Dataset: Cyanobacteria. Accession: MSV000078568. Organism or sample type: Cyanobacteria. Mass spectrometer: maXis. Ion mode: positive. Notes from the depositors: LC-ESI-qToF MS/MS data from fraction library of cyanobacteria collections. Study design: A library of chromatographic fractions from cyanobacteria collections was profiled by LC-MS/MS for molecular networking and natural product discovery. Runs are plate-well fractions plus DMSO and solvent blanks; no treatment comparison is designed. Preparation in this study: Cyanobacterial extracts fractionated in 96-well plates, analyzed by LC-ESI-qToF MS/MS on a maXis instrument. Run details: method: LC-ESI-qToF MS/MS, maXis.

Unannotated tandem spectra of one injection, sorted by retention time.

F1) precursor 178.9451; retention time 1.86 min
• 101.004 / 100
• 102.003 / 8
• 102.997 / 10
• 132.002 / 13
• 134.958 / 13
• 137.004 / 10
• 138.963 / 9
• 139.052 / 8
• 140.966 / 8
• 159.969 / 10

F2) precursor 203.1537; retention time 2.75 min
• 103.056 / 8
• 104.060 / 8
• 105.070 / 11
• 107.087 / 7
• 144.003 / 6
• 144.034 / 6
• 151.044 / 10
• 157.094 / 6
• 184.141 / 8
• 203.154 / 100

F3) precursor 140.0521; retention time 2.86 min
• 96.056 / 5
• 97.027 / 5
• 97.065 / 6
• 97.993 / 5
• 98.012 / 9
• 107.003 / 10
• 112.074 / 6
• 113.962 / 7
• 116.004 / 5
• 140.053 / 100

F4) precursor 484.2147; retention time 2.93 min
• 152.051 / 17
• 370.886 / 14
• 388.237 / 14
• 390.249 / 17
• 466.210 / 25
• 468.180 / 14
• 468.210 / 18
• 481.223 / 14
• 482.199 / 28
• 484.219 / 100

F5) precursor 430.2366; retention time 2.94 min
• 95.081 / 14
• 149.026 / 8
• 165.022 / 9
• 235.095 / 9
• 249.191 / 10
• 340.144 / 9
• 365.707 / 9
• 428.138 / 12
• 428.244 / 17
• 430.238 / 100

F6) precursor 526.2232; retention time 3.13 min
• 105.068 / 4
• 135.117 / 4
• 186.131 / 5
• 374.271 / 4
• 414.262 / 13
• 415.265 / 6
• 524.207 / 4
• 524.255 / 8
• 524.377 / 4
• 526.227 / 100

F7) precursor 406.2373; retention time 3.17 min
• 140.052 / 24
• 159.112 / 8
• 183.058 / 8
• 210.095 / 15
• 224.111 / 46
• 225.110 / 10
• 268.137 / 19
• 390.246 / 16
• 391.095 / 21
• 406.241 / 100

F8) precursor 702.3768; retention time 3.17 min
• 177.112 / 7
• 187.028 / 6
• 241.045 / 6
• 255.171 / 6
• 304.112 / 9
• 347.174 / 11
• 381.215 / 20
• 397.142 / 10
• 643.758 / 7
• 702.383 / 100

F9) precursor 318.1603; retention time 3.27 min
• 134.095 / 15
• 140.052 / 47
• 162.090 / 73
• 162.974 / 17
• 163.075 / 28
• 163.095 / 26
• 240.988 / 16
• 315.228 / 13
• 316.230 / 13
• 318.164 / 100

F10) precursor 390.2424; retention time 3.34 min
• 117.071 / 6
• 140.050 / 13
• 148.085 / 5
• 163.057 / 6
• 166.067 / 7
• 259.150 / 7
• 372.235 / 100
• 372.294 / 6
• 373.237 / 17
• 390.247 / 11

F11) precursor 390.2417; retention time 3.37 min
• 97.012 / 8
• 140.051 / 11
• 155.084 / 7
• 337.114 / 7
• 358.225 / 8
• 372.236 / 100
• 373.087 / 9
• 373.238 / 31
• 374.237 / 7
• 388.234 / 7

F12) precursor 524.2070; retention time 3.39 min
• 140.059 / 4
• 163.112 / 4
• 372.246 / 7
• 390.259 / 4
• 412.243 / 9
• 414.255 / 4
• 448.909 / 4
• 522.165 / 4
• 522.205 / 8
• 524.208 / 100

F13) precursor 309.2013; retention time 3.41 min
• 131.085 / 10
• 179.106 / 9
• 181.059 / 9
• 193.981 / 11
• 220.989 / 9
• 231.975 / 10
• 265.112 / 9
• 307.118 / 9
• 307.189 / 19
• 309.204 / 100

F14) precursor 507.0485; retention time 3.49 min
• 140.053 / 77
• 141.056 / 18
• 142.047 / 17
• 254.098 / 13
• 266.177 / 13
• 383.109 / 13
• 427.057 / 18
• 504.217 / 14
• 505.056 / 100
• 507.052 / 81

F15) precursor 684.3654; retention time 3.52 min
• 151.113 / 7
• 218.123 / 8
• 266.128 / 7
• 316.160 / 8
• 345.170 / 11
• 351.141 / 6
• 389.202 / 6
• 680.427 / 10
• 682.359 / 7
• 684.371 / 100

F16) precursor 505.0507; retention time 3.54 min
• 140.053 / 100
• 141.057 / 23
• 142.046 / 13
• 157.076 / 10
• 268.008 / 16
• 409.056 / 10
• 425.064 / 14
• 427.057 / 10
• 489.045 / 12
• 505.055 / 70

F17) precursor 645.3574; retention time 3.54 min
• 134.095 / 30
• 173.074 / 10
• 267.229 / 13
• 298.179 / 100
• 299.185 / 28
• 300.174 / 11
• 454.271 / 19
• 494.247 / 12
• 565.085 / 13
• 645.366 / 59

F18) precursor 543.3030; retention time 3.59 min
• 93.071 / 25
• 111.085 / 15
• 167.104 / 13
• 350.676 / 15
• 373.205 / 13
• 480.481 / 19
• 489.982 / 13
• 498.494 / 22
• 540.191 / 16
• 543.308 / 100

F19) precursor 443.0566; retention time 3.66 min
• 140.053 / 100
• 141.056 / 12
• 157.078 / 24
• 183.057 / 26
• 252.991 / 12
• 423.053 / 22
• 425.048 / 35
• 427.058 / 30
• 441.061 / 15
• 443.056 / 40

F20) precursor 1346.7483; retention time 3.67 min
• 205.119 / 2
• 411.073 / 2
• 673.080 / 2
• 684.370 / 100
• 684.601 / 2
• 685.376 / 40
• 686.373 / 16
• 687.378 / 3
• 877.427 / 2
• 1116.744 / 2

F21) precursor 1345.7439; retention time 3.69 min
• 684.371 / 100
• 684.444 / 6
• 685.269 / 5
• 685.372 / 45
• 686.380 / 30
• 687.385 / 7
• 692.442 / 7
• 926.337 / 5
• 1066.521 / 7
• 1264.608 / 5

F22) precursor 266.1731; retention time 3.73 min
• 125.096 / 100
• 132.016 / 65
• 161.085 / 63
• 182.145 / 59
• 201.034 / 73
• 205.161 / 99
• 227.087 / 63
• 238.180 / 91
• 239.180 / 60
• 263.168 / 59

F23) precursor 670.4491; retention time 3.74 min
• 125.095 / 25
• 153.092 / 11
• 238.179 / 21
• 239.185 / 6
• 266.174 / 100
• 267.180 / 17
• 379.255 / 35
• 380.262 / 17
• 492.340 / 41
• 493.348 / 8

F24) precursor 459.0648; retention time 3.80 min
• 140.053 / 100
• 141.055 / 33
• 154.071 / 55
• 157.080 / 32
• 171.099 / 27
• 193.037 / 34
• 236.098 / 42
• 441.055 / 51
• 457.219 / 28
• 459.068 / 66

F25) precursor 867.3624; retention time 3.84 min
• 215.094 / 5
• 398.833 / 4
• 437.194 / 36
• 438.195 / 24
• 439.198 / 6
• 449.039 / 4
• 453.167 / 100
• 454.168 / 31
• 455.170 / 17
• 860.436 / 4

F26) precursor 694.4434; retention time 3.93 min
• 205.090 / 6
• 209.132 / 5
• 288.066 / 5
• 398.234 / 6
• 403.259 / 5
• 611.678 / 5
• 652.575 / 7
• 691.413 / 6
• 692.445 / 7
• 694.450 / 100

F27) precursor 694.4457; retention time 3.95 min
• 226.952 / 10
• 241.121 / 9
• 273.102 / 8
• 337.237 / 9
• 378.166 / 10
• 459.931 / 9
• 510.362 / 9
• 576.818 / 9
• 691.190 / 8
• 694.452 / 100

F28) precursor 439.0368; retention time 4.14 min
• 98.006 / 6
• 140.053 / 100
• 141.057 / 9
• 157.082 / 12
• 183.058 / 17
• 421.035 / 7
• 423.043 / 31
• 424.053 / 7
• 425.043 / 8
• 439.041 / 6

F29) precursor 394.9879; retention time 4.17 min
• 150.038 / 30
• 151.046 / 12
• 186.017 / 18
• 188.012 / 51
• 221.990 / 43
• 223.987 / 82
• 239.017 / 15
• 241.015 / 25
• 392.993 / 100
• 394.988 / 53

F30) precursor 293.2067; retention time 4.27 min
• 160.133 / 11
• 177.093 / 2
• 225.949 / 2
• 226.026 / 2
• 249.184 / 2
• 251.072 / 2
• 275.199 / 4
• 291.192 / 5
• 291.225 / 2
• 293.210 / 100

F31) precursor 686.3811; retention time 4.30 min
• 285.141 / 12
• 292.165 / 12
• 315.189 / 16
• 316.160 / 17
• 376.210 / 12
• 447.030 / 13
• 540.288 / 13
• 602.263 / 12
• 684.347 / 12
• 686.389 / 100

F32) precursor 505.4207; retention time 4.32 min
• 109.101 / 4
• 123.111 / 3
• 169.125 / 4
• 293.247 / 5
• 309.176 / 4
• 321.278 / 4
• 425.042 / 4
• 469.408 / 4
• 488.407 / 4
• 505.425 / 100

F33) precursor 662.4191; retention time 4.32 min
• 209.123 / 8
• 255.044 / 9
• 314.180 / 10
• 402.263 / 10
• 456.272 / 18
• 457.288 / 9
• 610.747 / 8
• 648.383 / 9
• 660.409 / 18
• 662.424 / 100

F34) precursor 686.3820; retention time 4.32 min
• 160.082 / 8
• 201.133 / 8
• 223.133 / 8
• 291.165 / 10
• 311.132 / 9
• 316.166 / 13
• 387.198 / 18
• 387.233 / 8
• 570.268 / 8
• 686.390 / 100

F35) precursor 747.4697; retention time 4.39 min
• 283.134 / 6
• 315.194 / 6
• 323.182 / 6
• 397.082 / 6
• 426.113 / 6
• 456.321 / 8
• 542.167 / 7
• 639.834 / 7
• 647.226 / 6
• 747.473 / 100

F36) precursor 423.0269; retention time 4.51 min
• 140.053 / 100
• 141.055 / 11
• 197.036 / 11
• 237.107 / 11
• 266.975 / 13
• 268.976 / 11
• 404.222 / 16
• 407.048 / 11
• 420.215 / 18
• 421.226 / 12

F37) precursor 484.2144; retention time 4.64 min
• 153.057 / 28
• 178.068 / 36
• 179.077 / 57
• 354.119 / 23
• 370.215 / 16
• 388.223 / 16
• 418.189 / 22
• 450.216 / 47
• 451.219 / 33
• 484.216 / 100

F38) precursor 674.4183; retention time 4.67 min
• 155.092 / 5
• 223.113 / 6
• 305.081 / 5
• 308.165 / 6
• 365.136 / 6
• 414.266 / 7
• 427.258 / 7
• 621.284 / 5
• 671.402 / 6
• 674.424 / 100

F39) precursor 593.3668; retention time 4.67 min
• 235.131 / 44
• 236.135 / 15
• 307.161 / 51
• 309.204 / 100
• 310.207 / 11
• 323.130 / 16
• 325.167 / 33
• 343.187 / 16
• 507.303 / 10
• 591.331 / 18

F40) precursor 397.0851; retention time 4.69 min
• 136.118 / 7
• 140.054 / 7
• 283.128 / 8
• 285.097 / 9
• 325.133 / 12
• 331.180 / 9
• 361.110 / 100
• 362.113 / 12
• 363.110 / 23
• 397.088 / 81

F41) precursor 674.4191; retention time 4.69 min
• 163.115 / 3
• 283.114 / 3
• 289.188 / 3
• 361.123 / 3
• 361.245 / 3
• 447.048 / 4
• 482.258 / 3
• 567.680 / 3
• 658.408 / 3
• 674.425 / 100

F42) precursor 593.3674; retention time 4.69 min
• 235.134 / 15
• 239.096 / 8
• 291.186 / 7
• 307.157 / 28
• 309.204 / 100
• 310.212 / 12
• 323.133 / 10
• 325.168 / 15
• 507.299 / 10
• 576.368 / 8

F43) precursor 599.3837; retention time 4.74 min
• 235.126 / 18
• 257.108 / 7
• 309.203 / 39
• 310.205 / 32
• 311.207 / 10
• 313.175 / 100
• 314.176 / 21
• 330.117 / 9
• 331.187 / 7
• 493.311 / 7

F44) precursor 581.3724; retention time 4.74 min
• 239.110 / 6
• 291.192 / 69
• 292.160 / 7
• 292.195 / 100
• 293.203 / 26
• 309.202 / 6
• 310.204 / 12
• 313.174 / 65
• 314.177 / 16
• 493.319 / 8

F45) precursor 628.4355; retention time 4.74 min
• 137.979 / 4
• 172.000 / 4
• 207.100 / 6
• 244.174 / 5
• 314.320 / 5
• 357.148 / 8
• 474.375 / 5
• 561.711 / 4
• 571.428 / 4
• 628.440 / 100

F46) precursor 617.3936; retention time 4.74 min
• 216.108 / 15
• 245.114 / 14
• 257.115 / 39
• 287.124 / 17
• 313.173 / 15
• 329.156 / 15
• 331.186 / 100
• 332.187 / 38
• 415.138 / 12
• 553.843 / 15

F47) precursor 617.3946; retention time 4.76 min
• 133.031 / 8
• 188.076 / 9
• 245.107 / 9
• 257.112 / 26
• 291.191 / 10
• 329.156 / 7
• 331.185 / 100
• 332.184 / 15
• 349.207 / 7
• 463.159 / 7

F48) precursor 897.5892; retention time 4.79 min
• 211.063 / 23
• 239.095 / 68
• 240.098 / 28
• 257.108 / 43
• 307.157 / 100
• 308.162 / 24
• 325.168 / 59
• 507.302 / 21
• 611.383 / 90
• 612.385 / 33

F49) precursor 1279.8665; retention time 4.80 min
• 316.997 / 7
• 414.133 / 7
• 442.178 / 6
• 628.438 / 34
• 629.439 / 23
• 629.550 / 8
• 630.425 / 11
• 674.425 / 100
• 675.421 / 71
• 676.427 / 33

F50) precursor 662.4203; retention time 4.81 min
• 291.200 / 5
• 307.163 / 5
• 313.183 / 4
• 349.312 / 4
• 361.114 / 11
• 363.109 / 4
• 397.088 / 22
• 399.087 / 5
• 456.314 / 11
• 662.423 / 100

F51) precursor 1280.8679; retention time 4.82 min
• 313.171 / 10
• 456.173 / 8
• 627.365 / 11
• 628.436 / 32
• 629.453 / 11
• 674.424 / 100
• 675.427 / 48
• 676.428 / 15
• 888.414 / 8
• 998.597 / 8

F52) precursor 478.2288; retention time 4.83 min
• 140.057 / 5
• 188.118 / 6
• 248.165 / 6
• 361.132 / 6
• 415.004 / 5
• 475.078 / 7
• 476.076 / 5
• 476.237 / 6
• 476.343 / 20
• 478.233 / 100

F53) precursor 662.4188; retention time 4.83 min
• 143.104 / 7
• 252.087 / 8
• 256.186 / 7
• 265.099 / 7
• 325.133 / 10
• 361.108 / 19
• 366.678 / 7
• 397.090 / 33
• 399.083 / 16
• 662.425 / 100

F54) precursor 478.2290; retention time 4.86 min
• 109.103 / 7
• 221.054 / 6
• 250.181 / 10
• 252.179 / 6
• 307.181 / 5
• 322.700 / 7
• 332.207 / 6
• 345.720 / 6
• 368.181 / 6
• 478.231 / 100

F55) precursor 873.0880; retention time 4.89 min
• 313.172 / 18
• 411.065 / 52
• 413.063 / 28
• 415.055 / 17
• 447.045 / 100
• 448.039 / 21
• 449.039 / 99
• 450.037 / 30
• 451.041 / 39
• 871.475 / 21

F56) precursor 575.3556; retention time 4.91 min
• 207.095 / 9
• 289.154 / 5
• 291.194 / 100
• 292.196 / 21
• 293.213 / 8
• 309.204 / 17
• 332.222 / 5
• 360.965 / 5
• 371.074 / 6
• 575.355 / 6

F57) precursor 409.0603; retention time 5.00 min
• 181.051 / 48
• 184.000 / 100
• 211.061 / 79
• 255.953 / 82
• 257.950 / 93
• 272.979 / 56
• 274.975 / 92
• 307.162 / 68
• 343.186 / 68
• 390.250 / 51

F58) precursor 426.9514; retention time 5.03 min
• 150.039 / 14
• 184.000 / 15
• 221.990 / 23
• 223.987 / 14
• 255.951 / 12
• 257.949 / 17
• 272.977 / 12
• 407.050 / 9
• 424.958 / 58
• 426.956 / 100

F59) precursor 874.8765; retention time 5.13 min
• 339.008 / 21
• 410.957 / 17
• 412.958 / 13
• 413.950 / 13
• 446.938 / 46
• 447.942 / 15
• 448.933 / 100
• 450.932 / 66
• 452.932 / 13
• 454.929 / 17

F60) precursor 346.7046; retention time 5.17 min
• 175.078 / 3
• 207.100 / 4
• 225.115 / 2
• 251.127 / 2
• 260.213 / 2
• 265.158 / 4
• 319.164 / 2
• 327.195 / 3
• 331.197 / 3
• 346.707 / 100

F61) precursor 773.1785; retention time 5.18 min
• 108.087 / 4
• 304.098 / 5
• 346.705 / 4
• 361.111 / 11
• 364.262 / 4
• 397.087 / 100
• 398.092 / 22
• 399.086 / 43
• 400.089 / 14
• 401.081 / 20

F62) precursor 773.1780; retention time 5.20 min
• 263.126 / 7
• 285.103 / 11
• 361.111 / 16
• 397.088 / 100
• 398.086 / 39
• 398.270 / 8
• 399.086 / 96
• 400.087 / 26
• 401.080 / 17
• 402.085 / 7

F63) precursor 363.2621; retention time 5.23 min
• 109.099 / 8
• 222.188 / 18
• 250.180 / 88
• 250.246 / 7
• 251.186 / 29
• 313.154 / 7
• 339.713 / 10
• 340.216 / 8
• 340.714 / 8
• 363.265 / 100

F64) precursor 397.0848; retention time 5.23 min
• 139.030 / 8
• 140.053 / 14
• 169.023 / 7
• 203.008 / 6
• 238.979 / 13
• 239.985 / 6
• 361.112 / 13
• 363.106 / 6
• 395.052 / 12
• 397.088 / 100

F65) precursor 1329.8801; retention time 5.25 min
• 676.440 / 100
• 677.442 / 50
• 678.447 / 15
• 679.449 / 3

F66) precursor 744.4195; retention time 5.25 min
• 365.269 / 9
• 366.270 / 7
• 367.238 / 7
• 375.326 / 6
• 486.968 / 7
• 676.439 / 100
• 677.441 / 39
• 678.453 / 9
• 679.442 / 7
• 698.415 / 12

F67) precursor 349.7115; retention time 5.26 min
• 144.094 / 5
• 197.140 / 8
• 265.148 / 7
• 304.678 / 5
• 319.170 / 5
• 346.707 / 26
• 347.206 / 100
• 347.708 / 30
• 348.209 / 7
• 349.717 / 21

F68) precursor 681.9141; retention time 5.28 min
• 97.013 / 4
• 250.175 / 7
• 354.691 / 17
• 355.193 / 17
• 355.699 / 5
• 414.214 / 4
• 615.715 / 5
• 677.443 / 25
• 678.445 / 100
• 679.446 / 39

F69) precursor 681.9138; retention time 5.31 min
• 353.685 / 5
• 354.687 / 10
• 354.955 / 6
• 542.627 / 7
• 677.442 / 10
• 678.196 / 5
• 678.446 / 100
• 678.527 / 6
• 679.448 / 37
• 681.915 / 9

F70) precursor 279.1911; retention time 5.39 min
• 123.113 / 4
• 170.968 / 4
• 175.080 / 5
• 213.087 / 4
• 220.930 / 4
• 232.930 / 4
• 237.917 / 4
• 277.134 / 11
• 277.179 / 9
• 279.194 / 100

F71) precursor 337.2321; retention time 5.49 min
• 133.100 / 4
• 166.924 / 4
• 208.094 / 4
• 219.079 / 6
• 229.089 / 6
• 237.147 / 6
• 258.280 / 8
• 293.213 / 8
• 335.216 / 12
• 337.235 / 100

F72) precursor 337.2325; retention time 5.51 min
• 132.990 / 7
• 153.059 / 6
• 173.103 / 6
• 207.179 / 6
• 237.149 / 7
• 255.960 / 7
• 258.279 / 9
• 335.117 / 6
• 335.213 / 8
• 337.235 / 100

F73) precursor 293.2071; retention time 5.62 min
• 141.057 / 4
• 148.000 / 4
• 149.024 / 12
• 160.132 / 9
• 210.908 / 4
• 214.928 / 4
• 265.122 / 4
• 273.217 / 5
• 291.196 / 8
• 293.211 / 100

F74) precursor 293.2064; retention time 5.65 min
• 77.063 / 6
• 131.046 / 4
• 149.026 / 5
• 149.133 / 5
• 160.138 / 5
• 168.861 / 5
• 226.951 / 4
• 253.020 / 5
• 264.121 / 4
• 293.209 / 100

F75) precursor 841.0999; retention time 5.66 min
• 395.071 / 100
• 396.075 / 22
• 397.069 / 87
• 398.077 / 25
• 399.068 / 19
• 431.047 / 92
• 432.053 / 29
• 433.046 / 99
• 434.052 / 21
• 435.045 / 25

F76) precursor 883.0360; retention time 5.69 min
• 325.046 / 17
• 353.051 / 15
• 361.021 / 12
• 435.009 / 42
• 436.014 / 23
• 437.009 / 100
• 438.011 / 22
• 439.007 / 24
• 440.006 / 13
• 472.983 / 22

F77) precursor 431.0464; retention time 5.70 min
• 140.053 / 5
• 285.104 / 3
• 395.073 / 100
• 396.076 / 21
• 397.070 / 47
• 398.070 / 9
• 399.069 / 4
• 431.049 / 14

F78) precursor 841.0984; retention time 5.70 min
• 395.071 / 100
• 396.075 / 14
• 397.069 / 57
• 398.072 / 13
• 399.066 / 16
• 431.050 / 99
• 432.051 / 22
• 433.047 / 98
• 434.050 / 21
• 435.043 / 29

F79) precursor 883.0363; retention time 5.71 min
• 140.053 / 13
• 263.121 / 14
• 325.044 / 19
• 435.010 / 55
• 436.015 / 15
• 437.009 / 100
• 438.013 / 24
• 439.007 / 40
• 470.984 / 16
• 472.989 / 16

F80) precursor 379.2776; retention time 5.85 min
• 143.993 / 6
• 216.070 / 6
• 234.955 / 6
• 293.243 / 6
• 302.113 / 7
• 309.995 / 7
• 319.219 / 6
• 343.219 / 8
• 377.226 / 8
• 379.282 / 100

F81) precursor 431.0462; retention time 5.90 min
• 140.054 / 6
• 285.101 / 6
• 395.072 / 100
• 396.076 / 19
• 397.071 / 58
• 398.073 / 8
• 399.062 / 3
• 401.218 / 2
• 429.314 / 3
• 431.048 / 31

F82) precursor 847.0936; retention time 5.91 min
• 285.101 / 13
• 395.070 / 39
• 396.077 / 24
• 397.067 / 79
• 398.070 / 30
• 399.070 / 23
• 431.049 / 22
• 433.047 / 100
• 434.050 / 36
• 435.043 / 75

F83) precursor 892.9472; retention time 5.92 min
• 395.072 / 75
• 396.076 / 18
• 397.069 / 76
• 398.071 / 12
• 399.066 / 13
• 431.049 / 90
• 432.051 / 19
• 433.046 / 100
• 434.048 / 14
• 435.041 / 29

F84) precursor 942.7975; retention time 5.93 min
• 410.944 / 34
• 444.924 / 18
• 446.921 / 25
• 448.915 / 15
• 480.900 / 63
• 482.898 / 100
• 483.901 / 17
• 484.895 / 88
• 485.897 / 17
• 486.891 / 25

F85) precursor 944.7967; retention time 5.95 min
• 408.947 / 12
• 410.945 / 17
• 446.922 / 20
• 448.918 / 12
• 480.900 / 35
• 482.899 / 100
• 483.901 / 19
• 484.895 / 89
• 485.899 / 12
• 486.890 / 33

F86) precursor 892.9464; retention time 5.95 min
• 286.106 / 8
• 395.072 / 96
• 396.074 / 27
• 397.068 / 60
• 398.073 / 7
• 431.048 / 100
• 432.050 / 20
• 433.045 / 98
• 434.051 / 23
• 435.042 / 40

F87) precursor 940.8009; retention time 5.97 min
• 408.947 / 22
• 410.944 / 26
• 444.923 / 16
• 446.920 / 17
• 480.901 / 66
• 481.904 / 10
• 482.898 / 100
• 483.898 / 14
• 484.894 / 56
• 486.890 / 10

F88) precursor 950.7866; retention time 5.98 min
• 410.944 / 14
• 412.940 / 19
• 446.920 / 16
• 448.920 / 25
• 450.914 / 19
• 482.896 / 39
• 484.894 / 100
• 485.897 / 22
• 486.892 / 90
• 488.887 / 32

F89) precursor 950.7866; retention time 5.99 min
• 410.946 / 17
• 412.944 / 16
• 448.918 / 17
• 482.896 / 42
• 483.902 / 15
• 484.894 / 100
• 485.899 / 25
• 486.891 / 65
• 487.893 / 12
• 488.888 / 25

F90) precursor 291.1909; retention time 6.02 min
• 123.120 / 6
• 151.154 / 6
• 160.135 / 11
• 230.957 / 5
• 231.111 / 5
• 242.888 / 8
• 273.217 / 10
• 289.124 / 7
• 289.176 / 7
• 291.194 / 100

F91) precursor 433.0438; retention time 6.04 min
• 140.053 / 16
• 263.122 / 8
• 285.104 / 28
• 286.105 / 6
• 395.073 / 46
• 396.079 / 9
• 397.070 / 42
• 398.074 / 10
• 431.050 / 90
• 433.047 / 100

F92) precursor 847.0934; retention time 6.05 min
• 285.103 / 14
• 395.073 / 13
• 397.070 / 25
• 431.048 / 23
• 432.053 / 13
• 433.047 / 100
• 434.049 / 25
• 435.044 / 69
• 436.046 / 20
• 437.041 / 14

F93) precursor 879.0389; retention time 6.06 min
• 141.071 / 9
• 325.043 / 100
• 326.046 / 21
• 327.042 / 19
• 343.056 / 21
• 353.043 / 22
• 354.052 / 13
• 355.040 / 10
• 361.024 / 9
• 437.010 / 18

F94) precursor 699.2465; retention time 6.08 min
• 285.106 / 5
• 291.193 / 100
• 292.195 / 32
• 395.072 / 8
• 397.069 / 8
• 431.050 / 22
• 432.048 / 4
• 433.045 / 28
• 434.049 / 5
• 435.044 / 5

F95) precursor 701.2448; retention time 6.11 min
• 263.123 / 2
• 285.102 / 2
• 291.193 / 100
• 292.195 / 14
• 395.073 / 5
• 397.068 / 2
• 431.049 / 8
• 432.053 / 3
• 433.044 / 11
• 435.038 / 4

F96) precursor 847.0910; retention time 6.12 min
• 285.104 / 18
• 395.070 / 16
• 397.070 / 25
• 399.065 / 13
• 431.048 / 25
• 433.046 / 100
• 434.048 / 26
• 435.043 / 69
• 436.045 / 13
• 437.039 / 16

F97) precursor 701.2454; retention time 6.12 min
• 263.125 / 4
• 291.193 / 100
• 292.197 / 27
• 293.201 / 7
• 395.073 / 6
• 397.071 / 6
• 431.047 / 12
• 432.048 / 3
• 433.044 / 10
• 435.044 / 6

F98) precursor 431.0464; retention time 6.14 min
• 140.055 / 5
• 226.947 / 5
• 285.101 / 30
• 395.073 / 33
• 396.074 / 13
• 397.071 / 45
• 398.076 / 9
• 399.066 / 5
• 429.313 / 5
• 431.051 / 100

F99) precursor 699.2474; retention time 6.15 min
• 119.044 / 8
• 226.947 / 9
• 285.105 / 12
• 291.193 / 100
• 292.192 / 10
• 293.213 / 12
• 395.074 / 11
• 413.270 / 9
• 431.049 / 45
• 433.045 / 22

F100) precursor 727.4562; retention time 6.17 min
• 209.114 / 10
• 237.037 / 9
• 263.171 / 11
• 403.145 / 10
• 461.352 / 10
• 463.887 / 10
• 522.286 / 10
• 555.277 / 11
• 638.460 / 10
• 727.455 / 100
